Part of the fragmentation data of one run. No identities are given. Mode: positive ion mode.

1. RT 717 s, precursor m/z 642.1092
129.9871 (55), 158.9646 (120), 197.9755 (44), 226.9544 (183), 265.9687 (62), 283.2668 (67), 304.9780 (50), 325.2012 (45), 639.4056 (72), 639.8917 (50), 640.4214 (50), 640.5686 (140), 642.1085 (999)

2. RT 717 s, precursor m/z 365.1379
90.9774 (951), 158.9648 (735), 226.9545 (233), 243.1013 (54), 363.2143 (41), 365.1382 (999)

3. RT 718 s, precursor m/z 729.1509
706.1537 (943), 706.4886 (999), 706.8229 (638), 707.1568 (352), 707.4922 (154), 707.8259 (49), 725.5005 (31), 725.8359 (34)

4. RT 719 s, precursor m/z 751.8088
226.9518 (47), 706.1533 (999), 706.4880 (981), 706.8227 (587), 707.1588 (291), 707.4890 (123), 707.8230 (34), 725.4986 (30), 725.8377 (80), 726.1718 (37), 732.9828 (22), 733.2356 (28), 733.4872 (33), 749.5108 (190), 749.8421 (250), 749.9508 (20), 750.1772 (144)

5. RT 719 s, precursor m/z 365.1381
90.9546 (39), 90.9771 (999), 91.9813 (34), 158.9650 (504), 226.9539 (230), 243.1028 (44), 365.1379 (979)

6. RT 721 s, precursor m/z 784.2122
129.9871 (13), 158.9654 (23), 226.9550 (68), 243.9425 (19), 265.9662 (17), 362.9243 (13), 371.2404 (11), 379.9185 (12), 438.3015 (8), 447.9079 (9), 706.1513 (25), 706.4881 (60), 706.8259 (27), 707.1541 (20), 737.5090 (9), 766.5146 (10), 766.7562 (10), 769.5171 (13), 769.7695 (13), 770.0345 (9), 780.5248 (20), 780.7703 (62), 780.9530 (9), 781.0215 (61), 781.2727 (41), 781.5151 (25), 782.0217 (12), 782.3250 (9), 782.4418 (9), 782.5326 (12), 784.2104 (999)

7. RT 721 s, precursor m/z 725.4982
706.1531 (920), 706.4880 (999), 706.8231 (596), 707.1570 (268), 707.4921 (92), 707.8275 (30), 725.4989 (110)

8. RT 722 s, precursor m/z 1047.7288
158.9681 (14), 215.1465 (13), 216.9268 (11), 226.9537 (96), 265.9618 (16), 337.1092 (22), 362.9299 (16), 430.9118 (24), 447.8984 (10), 566.8804 (11), 706.1325 (12), 1047.7349 (999)

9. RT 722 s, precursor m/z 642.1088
158.9652 (62), 226.9513 (244), 337.1056 (65), 435.2487 (123), 639.3915 (94), 639.8973 (56), 640.4048 (98), 640.5895 (97), 642.1103 (999)

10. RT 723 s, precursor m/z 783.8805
158.9662 (29), 186.1271 (10), 216.9259 (11), 226.9533 (94), 243.9442 (12), 265.9642 (16), 311.9341 (13), 330.8941 (11), 420.8564 (13), 430.9113 (15), 466.8561 (11), 612.4273 (11), 706.1562 (44), 706.4831 (72), 706.8231 (47), 707.1576 (31), 765.2823 (10), 766.5129 (13), 769.5131 (15), 769.7585 (22), 770.0121 (31), 770.2593 (12), 770.5218 (10), 780.0402 (12), 780.1999 (21), 780.5173 (49), 780.7755 (75), 781.0200 (67), 781.2805 (31), 781.5203 (17), 781.7792 (13), 782.0483 (12), 782.2916 (18), 783.8790 (999)

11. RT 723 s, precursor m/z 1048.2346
90.9773 (20), 226.9514 (61), 337.1074 (13), 430.9140 (16), 706.5001 (11), 1048.2355 (999)

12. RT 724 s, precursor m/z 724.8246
706.1523 (935), 706.4862 (999), 706.8215 (603), 707.1569 (203), 707.4883 (63), 707.8263 (22), 722.4807 (29), 724.8275 (70)

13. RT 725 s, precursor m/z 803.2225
158.9635 (55), 226.9504 (143), 243.9399 (36), 265.9616 (36), 352.9038 (19), 362.9268 (42), 706.1681 (18), 706.4891 (45), 706.8176 (37), 755.5298 (25), 766.2686 (16), 769.7613 (18), 770.0193 (33), 770.5245 (16), 783.5399 (189), 783.7828 (21), 783.8773 (160), 784.2130 (205), 784.5426 (100), 784.8843 (30), 785.2119 (21), 785.5467 (16), 791.7785 (31), 792.2767 (20), 799.2141 (16), 799.5447 (47), 799.8815 (19), 800.1367 (16), 800.2576 (21), 801.0489 (18), 801.5526 (22), 803.2249 (999)

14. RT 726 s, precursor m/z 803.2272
90.9764 (12), 129.9872 (14), 158.9669 (42), 216.9216 (14), 218.9206 (13), 226.9534 (138), 227.9585 (15), 265.9622 (32), 337.1082 (12), 352.8385 (12), 362.9253 (36), 467.3128 (12), 706.1401 (29), 706.4897 (43), 706.8209 (27), 725.4922 (15), 754.8519 (14), 755.1838 (26), 755.5151 (27), 783.5465 (127), 783.6433 (13), 783.8795 (161), 784.2098 (90), 784.5432 (59), 784.8795 (31), 791.7837 (19), 792.0288 (21), 799.5306 (13), 800.2991 (20), 800.4843 (17), 801.3265 (12), 803.2232 (999)

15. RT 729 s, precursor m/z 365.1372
90.9768 (999), 158.9653 (840), 184.8897 (26), 226.9519 (347), 365.1371 (294)

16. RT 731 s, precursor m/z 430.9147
90.9769 (816), 158.9651 (999), 159.9694 (24), 226.9533 (473), 227.9583 (23)

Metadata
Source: Homo sapiens
Acquired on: impact
Study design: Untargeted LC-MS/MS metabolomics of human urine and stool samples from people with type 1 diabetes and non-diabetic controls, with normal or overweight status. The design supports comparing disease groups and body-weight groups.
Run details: method: C18 RP-UHPLC, positive mode, Bruker Maxis Impact; material: Urine
Dataset: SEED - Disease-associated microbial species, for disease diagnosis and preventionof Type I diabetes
